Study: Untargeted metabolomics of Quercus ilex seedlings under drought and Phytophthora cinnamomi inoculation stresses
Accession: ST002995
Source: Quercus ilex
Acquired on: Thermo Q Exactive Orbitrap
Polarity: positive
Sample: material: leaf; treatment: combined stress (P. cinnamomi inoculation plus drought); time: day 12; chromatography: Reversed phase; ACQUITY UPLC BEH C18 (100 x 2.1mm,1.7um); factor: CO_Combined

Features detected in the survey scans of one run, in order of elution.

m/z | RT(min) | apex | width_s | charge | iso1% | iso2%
919.4492 | 7.24 | 3.5e6 | 3 | 1 | 48 | 15
251.0853 | 7.24 | 3.4e6 | 3 | 2 | 21 | -
468.2107 | 7.24 | 3.2e6 | 3 | 2 | 54 | -
307.2626 | 7.24 | 2.2e6 | 5 | 1 | 21 | -
183.1376 | 7.24 | 2.1e6 | 4 | 1 | 14 | -
113.0594 | 7.24 | 1.7e6 | 3 | - | - | -
97.0282 | 7.24 | 1.6e6 | 4 | - | - | -
475.2004 | 7.24 | 1.6e6 | 2 | 2 | 43 | -
513.2659 | 7.24 | 1.6e6 | 3 | 1 | 25 | -
271.2369 | 7.24 | 1.3e6 | 3 | - | - | -
494.2949 | 7.24 | 1.3e6 | 3 | 1 | 29 | -
137.1322 | 7.25 | 1.2e7 | 4 | 1 | 10 | -
223.1299 | 7.25 | 2.7e6 | 4 | 1 | 15 | -
115.0387 | 7.25 | 2.3e6 | 4 | - | - | -
81.0696 | 7.25 | 2.2e6 | 4 | - | - | -
85.0282 | 7.25 | 1.9e6 | 4 | - | - | -
317.1953 | 7.26 | 3.0e6 | 3 | 1 | 18 | -
357.2604 | 7.26 | 2.4e6 | 4 | 1 | 18 | -
502.1484 | 7.26 | 2.3e6 | 4 | 1 | 36 | -
534.1927 | 7.26 | 1.6e6 | 4 | 1 | 21 | -
449.2374 | 7.26 | 1.2e6 | 3 | 1 | 28 | -
221.1532 | 7.26 | 4.8e6 | 3 | 1 | 14 | -
399.2708 | 7.26 | 3.1e6 | 3 | 1 | 24 | -
343.2836 | 7.26 | 1.7e6 | 4 | 1 | 20 | -
325.2731 | 7.26 | 1.6e6 | 4 | 1 | 28 | -
288.1800 | 7.27 | 1.3e6 | 4 | - | - | -
253.1429 | 7.27 | 5.0e6 | 3 | 1 | 14 | -
271.1535 | 7.27 | 3.0e6 | 3 | 1 | 16 | -
279.1561 | 7.27 | 2.3e6 | 3 | 1 | 20 | -
235.1324 | 7.27 | 2.0e6 | 4 | 1 | 16 | -
221.1895 | 7.27 | 1.5e6 | 7 | 1 | 16 | -
243.1350 | 7.27 | 1.4e6 | 3 | - | - | -
361.2940 | 7.27 | 1.2e6 | 4 | 1 | 23 | -
187.1325 | 7.28 | 8.8e6 | 3 | 1 | 11 | -
109.1009 | 7.28 | 8.0e6 | 3 | 1 | 10 | -
169.1219 | 7.28 | 6.3e6 | 3 | 1 | 11 | -
193.1194 | 7.28 | 2.6e6 | 4 | - | - | -
203.1791 | 7.28 | 2.4e6 | 11 | 1 | 16 | -
135.0801 | 7.28 | 1.7e6 | 4 | - | - | -
271.0848 | 7.28 | 1.6e6 | 3 | - | - | -
327.2887 | 7.28 | 1.3e6 | 6 | 1 | 28 | -
575.2452 | 7.29 | 4.5e6 | 3 | 1 | 33 | -
423.2344 | 7.29 | 3.5e6 | 3 | 1 | 24 | -
605.2556 | 7.29 | 1.5e6 | 3 | 1 | 33 | -
237.1481 | 7.29 | 1.4e6 | 3 | - | - | -
553.2622 | 7.29 | 1.3e6 | 4 | 1 | 30 | -
389.1798 | 7.29 | 1.3e6 | 3 | - | - | -
515.2244 | 7.29 | 1.7e6 | 3 | 1 | 28 | -
123.0438 | 7.30 | 7.0e6 | 3 | 1 | 7 | -
224.1277 | 7.30 | 2.5e6 | 3 | 1 | 16 | -
105.0333 | 7.30 | 1.4e6 | 3 | - | - | -
239.2000 | 7.31 | 3.0e6 | 3 | 1 | 17 | -
279.1926 | 7.31 | 2.8e6 | 3 | 1 | 17 | -
327.1585 | 7.32 | 3.6e6 | 3 | 1 | 23 | -
362.1955 | 7.32 | 2.6e6 | 3 | 1 | 22 | -
345.1690 | 7.32 | 2.5e6 | 3 | 1 | 24 | -
113.0594 | 7.32 | 1.3e6 | 3 | - | - | -
137.0594 | 7.32 | 1.3e6 | 3 | - | - | -
265.1041 | 7.32 | 3.1e6 | 3 | 1 | 15 | -
357.2604 | 7.34 | 1.8e6 | 3 | 1 | 22 | -
644.9505 | 7.35 | 2.1e6 | 3 | 2 | 81 | -
125.9860 | 7.36 | 6.3e6 | 14 | - | - | -
499.2139 | 7.36 | 2.0e6 | 4 | 1 | 26 | -
555.2765 | 7.36 | 1.7e6 | 5 | 1 | 29 | -
437.2137 | 7.37 | 1.6e6 | 3 | 1 | 21 | -
425.2136 | 7.37 | 1.5e6 | 3 | 1 | 23 | -
268.1877 | 7.38 | 1.5e6 | 4 | 1 | 15 | -
193.1195 | 7.39 | 1.8e6 | 3 | - | - | -
659.1357 | 7.40 | 4.2e6 | 3 | 1 | 37 | 9
637.1539 | 7.40 | 3.8e6 | 3 | 1 | 34 | 9
249.1091 | 7.40 | 1.4e6 | 4 | 1 | 12 | -
317.1953 | 7.41 | 2.1e6 | 4 | 1 | 19 | -
223.1688 | 7.41 | 1.6e6 | 3 | 1 | 16 | -
471.2192 | 7.42 | 1.2e7 | 4 | - | - | -
525.3624 | 7.42 | 2.4e6 | 4 | 1 | 28 | -
245.1507 | 7.42 | 1.3e6 | 3 | - | - | -
533.1893 | 7.42 | 1.3e6 | 3 | 1 | 22 | -
547.3442 | 7.42 | 8.4e6 | 3 | 1 | 31 | 5
251.1612 | 7.42 | 7.7e6 | 3 | 1 | 14 | -
213.1456 | 7.42 | 4.5e6 | 3 | 1 | 10 | -
577.2243 | 7.42 | 2.1e6 | 3 | 1 | 34 | -
193.1584 | 7.42 | 2.0e6 | 3 | 1 | 15 | -
211.1688 | 7.42 | 1.9e6 | 3 | 1 | 15 | -
439.2293 | 7.42 | 1.7e6 | 4 | 1 | 24 | -
485.2348 | 7.42 | 1.6e6 | 3 | 1 | 24 | -
175.1477 | 7.42 | 1.3e6 | 3 | - | - | -
231.1351 | 7.43 | 2.9e6 | 4 | 1 | 14 | -
279.1925 | 7.43 | 2.6e6 | 3 | 1 | 14 | -
499.2503 | 7.43 | 1.5e6 | 3 | 1 | 24 | -
653.2191 | 7.44 | 2.4e6 | 5 | 1 | 39 | 10
225.1481 | 7.44 | 1.6e6 | 4 | 1 | 16 | -
291.1197 | 7.44 | 1.4e6 | 3 | 1 | 14 | -
177.1634 | 7.45 | 1.3e6 | 4 | - | - | -
423.2345 | 7.46 | 1.7e6 | 4 | 1 | 24 | -
701.4925 | 7.47 | 3.6e6 | 3 | 2 | 86 | -
238.1772 | 7.47 | 3.5e6 | 3 | 1 | 12 | -
216.1954 | 7.47 | 1.6e6 | 3 | 1 | 14 | -
679.5105 | 7.47 | 1.4e6 | 3 | 2 | 71 | -
353.1564 | 7.48 | 2.4e6 | 3 | 1 | 18 | -
125.9860 | 7.49 | 7.0e6 | 9 | - | - | -
487.2139 | 7.49 | 1.7e6 | 5 | 1 | 25 | -
689.3859 | 7.50 | 2.0e6 | 3 | 1 | 39 | 10
231.0987 | 7.50 | 4.6e6 | 3 | 1 | 14 | -
311.1483 | 7.50 | 1.4e6 | 4 | 1 | 19 | -
237.1844 | 7.50 | 1.3e6 | 4 | 1 | 17 | -
421.2188 | 7.50 | 1.3e6 | 4 | 1 | 26 | -
547.2139 | 7.51 | 5.4e6 | 3 | 1 | 30 | 6
527.2453 | 7.53 | 2.4e6 | 3 | 1 | 26 | -
439.2293 | 7.53 | 2.2e6 | 4 | 1 | 22 | -
188.2005 | 7.53 | 6.9e6 | 3 | 1 | 12 | -
177.0542 | 7.55 | 9.6e6 | 3 | 1 | 11 | -
149.0229 | 7.55 | 7.3e6 | 3 | 1 | 8 | -
223.0960 | 7.55 | 6.1e6 | 3 | 1 | 14 | -
501.2296 | 7.55 | 4.2e6 | 3 | 1 | 23 | -
163.0386 | 7.55 | 1.9e6 | 3 | - | - | -
181.0491 | 7.56 | 1.6e6 | 3 | - | - | -
307.2625 | 7.58 | 2.3e6 | 4 | 1 | 21 | -
293.1717 | 7.59 | 4.3e6 | 3 | 1 | 16 | -
758.0343 | 7.59 | 2.8e6 | 4 | 2 | 94 | -
547.2139 | 7.59 | 2.1e6 | 3 | - | - | -
339.1772 | 7.60 | 5.0e6 | 3 | 1 | 18 | -
423.2344 | 7.60 | 3.4e6 | 4 | 1 | 23 | -
203.1791 | 7.61 | 4.5e6 | 4 | 1 | 16 | -
585.1929 | 7.61 | 2.0e6 | 3 | 1 | 29 | -
221.1895 | 7.62 | 1.7e6 | 4 | 1 | 17 | -
181.1219 | 7.62 | 5.9e6 | 3 | 1 | 13 | -
279.1925 | 7.62 | 2.3e6 | 6 | 1 | 16 | -
139.0543 | 7.62 | 1.4e6 | 134 | - | - | -
213.1482 | 7.62 | 1.4e6 | 3 | 1 | 12 | -
221.1144 | 7.63 | 1.0e7 | 3 | 1 | 11 | -
199.1325 | 7.63 | 4.4e6 | 3 | 1 | 12 | -
439.2293 | 7.63 | 2.1e6 | 3 | 1 | 24 | -
182.0231 | 7.63 | 1.4e6 | 134 | - | - | -
683.2662 | 7.65 | 2.0e6 | 3 | 1 | 41 | 11
263.1637 | 7.65 | 5.2e6 | 3 | 1 | 16 | -
195.1740 | 7.67 | 3.6e6 | 3 | 1 | 15 | -
177.1634 | 7.67 | 3.3e6 | 3 | 1 | 15 | -
213.1844 | 7.67 | 2.2e6 | 3 | 1 | 14 | -
814.5763 | 7.67 | 2.0e6 | 4 | 2 | 89 | -
125.9860 | 7.68 | 7.8e6 | 12 | - | - | -
180.1355 | 7.69 | 6.8e6 | 3 | 1 | 10 | -
763.1619 | 7.69 | 1.5e6 | 3 | 1 | 53 | 15
383.2760 | 7.72 | 1.0e7 | 5 | 1 | 21 | -
223.1300 | 7.72 | 4.3e6 | 3 | 1 | 12 | -
381.2604 | 7.72 | 1.5e6 | 6 | 1 | 26 | -
307.2625 | 7.72 | 1.5e6 | 4 | 1 | 25 | -
277.1769 | 7.72 | 3.2e6 | 8 | 1 | 18 | -
233.1507 | 7.74 | 3.9e6 | 3 | 1 | 14 | -
175.1477 | 7.74 | 1.7e6 | 3 | 1 | 16 | -
701.1464 | 7.77 | 1.3e6 | 4 | 1 | 38 | -
423.2344 | 7.78 | 3.9e6 | 4 | 1 | 25 | -
279.1925 | 7.78 | 2.6e6 | 6 | 1 | 18 | -
673.3910 | 7.78 | 2.2e6 | 3 | 1 | 40 | 9
203.1791 | 7.78 | 4.1e6 | 4 | 1 | 16 | -
327.2887 | 7.78 | 3.4e6 | 4 | 1 | 22 | -
555.2765 | 7.78 | 2.9e6 | 4 | 1 | 31 | -
363.3097 | 7.79 | 4.8e6 | 4 | 1 | 21 | -
345.2992 | 7.79 | 1.8e6 | 4 | 1 | 25 | -
309.2782 | 7.79 | 1.8e6 | 4 | 1 | 23 | -
125.9860 | 7.80 | 8.2e6 | 8 | - | - | -
291.2677 | 7.80 | 2.6e6 | 4 | 1 | 24 | -
741.1800 | 7.81 | 1.4e6 | 3 | 1 | 43 | 14
763.1619 | 7.82 | 1.8e6 | 3 | 1 | 42 | 16
268.1878 | 7.82 | 1.4e6 | 3 | 1 | 15 | -
227.1037 | 7.85 | 2.7e6 | 3 | 1 | 13 | -
231.1350 | 7.85 | 2.4e6 | 3 | 1 | 15 | -
251.1248 | 7.85 | 1.8e6 | 3 | 1 | 13 | -
235.1662 | 7.87 | 3.5e6 | 3 | - | - | -
209.1533 | 7.87 | 2.0e6 | 5 | 1 | 17 | -
195.1740 | 7.87 | 1.4e6 | 3 | 1 | 14 | -
529.3335 | 7.88 | 5.0e6 | 4 | 1 | 30 | 6
266.1722 | 7.88 | 9.6e6 | 3 | 1 | 15 | -
244.1903 | 7.88 | 7.2e6 | 3 | 1 | 14 | -
226.1796 | 7.88 | 4.8e6 | 3 | 1 | 13 | -
351.2135 | 7.90 | 2.3e6 | 3 | 1 | 19 | -
385.2917 | 7.90 | 1.1e7 | 4 | 1 | 21 | 3
251.1612 | 7.90 | 4.6e6 | 3 | 1 | 14 | -
835.4434 | 7.90 | 4.5e6 | 3 | 1 | 50 | 13
229.1794 | 7.90 | 4.5e6 | 3 | 1 | 14 | -
505.3513 | 7.90 | 4.2e6 | 3 | 1 | 33 | 9
469.3303 | 7.90 | 3.3e6 | 3 | 1 | 32 | -
429.2814 | 7.90 | 2.6e6 | 3 | 1 | 26 | -
527.2452 | 7.91 | 2.4e6 | 3 | 1 | 29 | -
359.0753 | 7.93 | 4.8e6 | 3 | 1 | 21 | -
381.0572 | 7.93 | 4.7e6 | 3 | 1 | 18 | -
315.1924 | 7.93 | 2.2e6 | 3 | 1 | 20 | -
543.2767 | 7.94 | 1.6e6 | 3 | 1 | 28 | -
250.1772 | 7.95 | 6.5e6 | 4 | 1 | 14 | -
228.1954 | 7.95 | 9.5e6 | 3 | 1 | 14 | -
489.3565 | 7.95 | 2.8e6 | 4 | 1 | 32 | 7
165.1270 | 7.95 | 1.5e6 | 3 | 1 | 12 | -
668.4356 | 7.96 | 3.6e6 | 3 | 1 | 39 | 10
471.3460 | 7.96 | 2.4e6 | 3 | 1 | 27 | -
407.3299 | 7.96 | 1.6e6 | 3 | 1 | 28 | -
249.1456 | 7.98 | 1.9e6 | 3 | 1 | 16 | -
277.1769 | 7.99 | 3.1e6 | 3 | 1 | 18 | -
203.1791 | 8.00 | 2.2e6 | 6 | 1 | 18 | -
505.3513 | 8.00 | 1.8e6 | 3 | 1 | 32 | -
527.3177 | 8.00 | 1.7e6 | 5 | 1 | 27 | -
469.3302 | 8.00 | 1.5e6 | 3 | 1 | 28 | -
221.1895 | 8.00 | 1.4e6 | 5 | 1 | 18 | -
835.4437 | 8.01 | 1.7e6 | 3 | 1 | 49 | 14
125.9860 | 8.02 | 8.6e6 | 12 | - | - | -
543.2764 | 8.05 | 3.8e6 | 2 | 1 | 26 | -
557.2922 | 8.05 | 3.3e6 | 7 | 1 | 32 | -
635.4141 | 8.05 | 4.4e6 | 3 | 1 | 39 | 11
814.4931 | 8.05 | 4.2e6 | 4 | 1 | 46 | 14
471.3459 | 8.05 | 4.2e6 | 3 | 1 | 32 | -
881.4187 | 8.05 | 2.4e6 | 4 | 1 | 53 | 16
279.1925 | 8.05 | 2.1e6 | 7 | 1 | 18 | -
511.3383 | 8.05 | 1.6e6 | 3 | 1 | 34 | -
819.9503 | 8.05 | 1.4e6 | 3 | 1 | 23 | -
506.3829 | 8.05 | 1.3e6 | 3 | 1 | 34 | -
489.3564 | 8.06 | 9.7e6 | 3 | 1 | 37 | 7
205.1583 | 8.06 | 4.1e6 | 4 | 1 | 15 | -
797.4667 | 8.06 | 2.4e6 | 3 | 1 | 45 | 12
407.3299 | 8.06 | 1.4e6 | 3 | 1 | 31 | -
239.1248 | 8.06 | 1.8e6 | 3 | 1 | 15 | -
783.1906 | 8.07 | 2.8e6 | 5 | 1 | 47 | 14
423.2345 | 8.07 | 2.8e6 | 4 | 1 | 23 | -
277.1769 | 8.07 | 4.6e6 | 3 | 1 | 16 | -
805.1724 | 8.07 | 2.5e6 | 5 | 1 | 51 | 16
421.2188 | 8.07 | 1.4e6 | 7 | 1 | 27 | -
255.1949 | 8.07 | 1.2e6 | 3 | - | - | -
461.2499 | 8.08 | 1.5e6 | 3 | 1 | 22 | -
235.1662 | 8.09 | 4.1e6 | 3 | 1 | 13 | -
439.2294 | 8.09 | 1.9e6 | 3 | 1 | 25 | -
529.3336 | 8.09 | 1.8e6 | 4 | 1 | 36 | -
105.0332 | 8.09 | 1.6e6 | 3 | - | - | -
177.1634 | 8.09 | 1.2e6 | 4 | - | - | -
383.2760 | 8.09 | 6.8e6 | 4 | 1 | 22 | -
341.2656 | 8.10 | 2.0e6 | 16 | 1 | 22 | -
487.3408 | 8.11 | 1.2e6 | 3 | 1 | 35 | -
505.3514 | 8.11 | 3.9e6 | 3 | 1 | 33 | 7
689.3860 | 8.12 | 6.1e6 | 3 | 1 | 38 | 10
469.3303 | 8.12 | 2.6e6 | 3 | 1 | 36 | -
125.9860 | 8.15 | 8.9e6 | 9 | - | - | -
140.0679 | 8.16 | 2.2e6 | 85 | - | - | -
263.0556 | 8.16 | 3.3e6 | 17 | - | - | -
355.2448 | 8.17 | 9.5e6 | 3 | 1 | 18 | 3
333.2629 | 8.17 | 7.5e6 | 3 | 1 | 20 | 2
297.2419 | 8.17 | 2.0e6 | 3 | 1 | 21 | -
315.2524 | 8.17 | 1.4e6 | 3 | 1 | 18 | -
259.1663 | 8.17 | 1.8e6 | 3 | 1 | 15 | -
371.2097 | 8.17 | 1.4e6 | 3 | 1 | 20 | -
237.1844 | 8.18 | 4.0e6 | 3 | 1 | 15 | -
671.3752 | 8.18 | 4.3e6 | 3 | 1 | 44 | -
527.2452 | 8.19 | 6.1e6 | 3 | 1 | 27 | -
273.1529 | 8.19 | 1.3e6 | 3 | 2 | 30 | -
309.2783 | 8.19 | 1.2e6 | 3 | 1 | 29 | -
291.2677 | 8.20 | 1.3e6 | 4 | 1 | 21 | -
531.3498 | 8.20 | 6.4e6 | 4 | 1 | 29 | 6
451.3197 | 8.20 | 3.0e6 | 3 | 1 | 32 | -
353.2291 | 8.20 | 1.6e6 | 3 | 1 | 17 | -
668.4356 | 8.21 | 7.9e6 | 3 | 1 | 39 | 11
223.0632 | 8.21 | 1.5e6 | 15 | - | - | -
205.1583 | 8.21 | 7.2e6 | 3 | 1 | 16 | -
471.3460 | 8.21 | 4.5e6 | 3 | 1 | 35 | -
187.1477 | 8.21 | 1.5e6 | 4 | 1 | 18 | -
511.3384 | 8.21 | 1.3e6 | 3 | 1 | 33 | -
735.3612 | 8.22 | 2.3e6 | 4 | - | - | -
261.1820 | 8.22 | 1.8e6 | 3 | 1 | 17 | -
407.3300 | 8.22 | 1.2e6 | 3 | 1 | 29 | -
383.2760 | 8.23 | 3.6e6 | 3 | 1 | 22 | -
279.1925 | 8.25 | 1.8e6 | 5 | 1 | 18 | -
84.9594 | 8.26 | 1.2e7 | 100 | - | - | -
276.2680 | 8.26 | 1.8e6 | 3 | 1 | 21 | -
259.0936 | 8.28 | 2.0e6 | 4 | 1 | 15 | -
203.1791 | 8.29 | 2.9e6 | 8 | 1 | 17 | -
251.1612 | 8.30 | 2.4e6 | 3 | 1 | 15 | -
835.4435 | 8.33 | 3.3e6 | 3 | 1 | 47 | 15
453.3354 | 8.33 | 2.9e6 | 3 | 1 | 35 | -
125.9860 | 8.33 | 9.0e6 | 39 | - | - | -
184.9851 | 8.36 | 2.5e6 | 128 | - | - | -
555.2765 | 8.36 | 6.5e6 | 4 | 1 | 33 | -
221.1895 | 8.36 | 1.4e6 | 4 | 1 | 16 | -
271.2262 | 8.37 | 1.3e6 | 3 | 1 | 19 | -
253.2157 | 8.37 | 1.2e6 | 3 | 1 | 16 | -
529.3335 | 8.37 | 3.4e6 | 10 | - | - | -
311.2187 | 8.37 | 2.6e6 | 3 | 1 | 20 | -
255.1561 | 8.37 | 1.9e6 | 3 | 1 | 13 | -
367.2812 | 8.38 | 1.1e7 | 3 | 1 | 23 | 3
453.3352 | 8.43 | 1.7e6 | 3 | 1 | 33 | -
249.1456 | 8.43 | 3.8e6 | 3 | 1 | 15 | -
835.4435 | 8.43 | 2.1e6 | 3 | 1 | 45 | 15
249.1092 | 8.44 | 2.1e6 | 3 | 1 | 14 | -
341.2656 | 8.44 | 1.8e6 | 3 | 1 | 21 | -
537.2660 | 8.44 | 1.3e6 | 3 | 1 | 31 | -
279.1925 | 8.46 | 1.7e6 | 3 | 1 | 17 | -
120.9659 | 8.46 | 1.2e6 | 94 | - | - | -
432.0774 | 8.46 | 2.4e6 | 3 | 2 | 45 | -
847.1828 | 8.47 | 9.6e6 | 3 | 1 | 48 | 15
825.2011 | 8.47 | 7.5e6 | 3 | 1 | 50 | 14
317.1717 | 8.47 | 1.5e6 | 3 | 1 | 20 | -
279.0987 | 8.48 | 1.8e6 | 3 | 1 | 18 | -
191.1426 | 8.48 | 2.5e6 | 3 | 1 | 13 | -
437.1926 | 8.49 | 7.1e6 | 3 | 1 | 27 | 4
415.2106 | 8.49 | 1.9e6 | 3 | 1 | 24 | -
213.1245 | 8.49 | 1.3e6 | 3 | 1 | 15 | -
673.3911 | 8.52 | 8.8e6 | 3 | 1 | 38 | 9
471.3460 | 8.52 | 1.9e6 | 5 | 1 | 32 | -
181.1219 | 8.53 | 1.6e6 | 3 | - | - | -
105.0333 | 8.53 | 3.1e6 | 3 | 1 | 8 | -
167.0700 | 8.53 | 1.4e6 | 3 | - | - | -
245.1145 | 8.54 | 1.1e7 | 3 | 1 | 13 | -
425.2501 | 8.54 | 2.0e6 | 7 | 1 | 21 | -
293.2834 | 8.55 | 1.8e6 | 4 | 1 | 21 | -
365.2655 | 8.55 | 2.0e6 | 7 | 1 | 25 | -
453.3354 | 8.56 | 3.7e6 | 3 | 1 | 32 | -
805.4331 | 8.57 | 4.9e6 | 3 | 1 | 47 | 13
489.3566 | 8.57 | 1.7e6 | 3 | 1 | 32 | -
275.1612 | 8.59 | 2.5e6 | 3 | 1 | 18 | -
253.1405 | 8.62 | 3.1e6 | 3 | 1 | 12 | -
555.2766 | 8.62 | 2.6e6 | 3 | 1 | 32 | -
847.1829 | 8.62 | 6.8e6 | 3 | 1 | 45 | 14
825.2012 | 8.62 | 5.8e6 | 3 | 1 | 47 | 14
673.3911 | 8.62 | 2.0e6 | 3 | 1 | 41 | -
423.2344 | 8.62 | 1.4e6 | 8 | 1 | 23 | -
129.1271 | 8.62 | 1.2e6 | 3 | - | - | -
265.2157 | 8.63 | 1.4e6 | 3 | 1 | 24 | -
432.0776 | 8.63 | 2.0e6 | 3 | 2 | 49 | -
287.1976 | 8.63 | 1.5e6 | 3 | 1 | 19 | -
299.1613 | 8.64 | 8.0e6 | 3 | 1 | 20 | -
221.1168 | 8.64 | 2.8e6 | 3 | 1 | 14 | -
277.1793 | 8.64 | 1.6e6 | 3 | 1 | 15 | -
309.2053 | 8.64 | 1.2e6 | 3 | 1 | 16 | -
199.1689 | 8.65 | 2.3e6 | 3 | 1 | 13 | -
111.1166 | 8.65 | 1.8e6 | 3 | - | - | -
437.1925 | 8.66 | 1.4e6 | 3 | 1 | 29 | -
425.2502 | 8.66 | 2.0e6 | 3 | 1 | 22 | -
261.1820 | 8.68 | 5.0e6 | 3 | 1 | 16 | -
805.4329 | 8.68 | 4.5e6 | 3 | 1 | 43 | 13
90.9764 | 8.68 | 2.2e6 | 45 | - | - | -
553.2608 | 8.68 | 1.5e6 | 3 | 1 | 29 | -
221.1895 | 8.68 | 1.3e6 | 3 | 1 | 18 | -
172.1692 | 8.69 | 2.5e6 | 3 | 1 | 13 | -
194.1512 | 8.69 | 1.4e6 | 3 | - | - | -
200.9831 | 8.70 | 2.8e6 | 92 | - | - | -
263.1976 | 8.70 | 1.8e6 | 3 | 1 | 18 | -
158.9637 | 8.70 | 2.8e6 | 37 | - | - | -
141.9583 | 8.70 | 1.7e6 | 43 | - | - | -
142.9477 | 8.71 | 2.0e6 | 34 | - | - | -
673.3910 | 8.72 | 5.9e6 | 2 | 1 | 43 | 10
173.9845 | 8.72 | 2.7e6 | 57 | - | - | -
135.0799 | 8.73 | 3.1e6 | 1 | - | - | -
243.0955 | 8.74 | 8.6e6 | 3 | 2 | 26 | -
119.0851 | 8.74 | 7.8e6 | 3 | 1 | 9 | -
446.2527 | 8.74 | 5.7e6 | 4 | 1 | 24 | 6
476.2632 | 8.74 | 3.6e6 | 4 | 1 | 35 | 5
483.2478 | 8.74 | 3.5e6 | 4 | 1 | 38 | 6
227.0821 | 8.74 | 2.2e6 | 3 | 2 | 28 | -
458.2524 | 8.74 | 1.9e6 | 3 | 1 | 30 | -
488.2996 | 8.74 | 1.7e6 | 3 | - | - | -
462.2477 | 8.74 | 1.7e6 | 3 | 1 | 27 | -
236.0876 | 8.74 | 1.5e6 | 3 | 2 | 37 | -
846.4406 | 8.75 | 6.3e6 | 2 | 1 | 58 | 19
135.0800 | 8.75 | 5.9e6 | 3 | 1 | 10 | -
281.1378 | 8.75 | 4.2e6 | 3 | 1 | 18 | -
247.5956 | 8.75 | 2.2e6 | 3 | 2 | 27 | -
444.2371 | 8.75 | 1.8e6 | 3 | 1 | 27 | -
107.0852 | 8.75 | 1.3e6 | 3 | - | - | -
474.2840 | 8.75 | 8.5e6 | 3 | 1 | 27 | 6
453.3352 | 8.75 | 7.6e6 | 3 | 1 | 35 | 7
499.1628 | 8.75 | 5.6e6 | 3 | 1 | 30 | 5
867.3690 | 8.75 | 3.5e6 | 3 | 1 | 53 | 22
299.1483 | 8.75 | 2.0e6 | 3 | 1 | 16 | -
434.1841 | 8.75 | 1.8e6 | 2 | 2 | 66 | -
483.1854 | 8.75 | 1.5e6 | 3 | 1 | 37 | -
200.2369 | 8.76 | 7.3e6 | 3 | 1 | 14 | -
460.2683 | 8.76 | 7.3e6 | 4 | 1 | 32 | -
805.4328 | 8.76 | 4.9e6 | 3 | 1 | 49 | 14
489.3564 | 8.76 | 3.5e6 | 3 | 1 | 32 | -
471.3460 | 8.76 | 2.3e6 | 3 | 1 | 38 | -
487.3408 | 8.79 | 1.1e7 | 3 | 1 | 34 | -
812.4775 | 8.79 | 5.2e6 | 3 | 1 | 46 | -
469.3303 | 8.80 | 1.1e7 | 3 | 1 | 34 | -
879.4031 | 8.80 | 2.9e6 | 3 | 1 | 51 | -
633.3985 | 8.80 | 2.7e6 | 3 | 1 | 41 | 13
423.3248 | 8.80 | 1.9e6 | 3 | 1 | 30 | -
451.3198 | 8.80 | 1.4e6 | 3 | 1 | 36 | -
453.1873 | 8.80 | 1.3e6 | 2 | 1 | 28 | -
249.1456 | 8.82 | 3.0e6 | 2 | 1 | 12 | -
227.1637 | 8.82 | 2.3e6 | 3 | 1 | 14 | -
419.2395 | 8.82 | 1.9e6 | 3 | 1 | 21 | -
263.1976 | 8.82 | 1.9e6 | 7 | 1 | 15 | -
309.2782 | 8.83 | 1.8e6 | 3 | 1 | 22 | -
359.2185 | 8.83 | 1.8e6 | 2 | 1 | 24 | -
277.1769 | 8.83 | 1.8e6 | 3 | 1 | 18 | -
327.2887 | 8.83 | 1.6e6 | 3 | 1 | 24 | -
557.2921 | 8.83 | 1.3e6 | 4 | 1 | 32 | -
529.3334 | 8.84 | 1.5e6 | 4 | 1 | 24 | -
291.2677 | 8.84 | 1.3e6 | 3 | 1 | 27 | -
673.3909 | 8.84 | 3.2e6 | 3 | - | - | -
506.3830 | 8.84 | 3.2e6 | 3 | 1 | 32 | -
249.1844 | 8.84 | 1.8e6 | 3 | - | - | -
331.0992 | 8.85 | 7.7e6 | 3 | 1 | 13 | -
369.2969 | 8.85 | 4.3e6 | 4 | 1 | 22 | 19
175.1477 | 8.85 | 3.9e6 | 3 | 1 | 16 | -
309.1174 | 8.85 | 3.1e6 | 3 | 1 | 18 | -
111.0438 | 8.85 | 2.2e6 | 3 | - | - | -
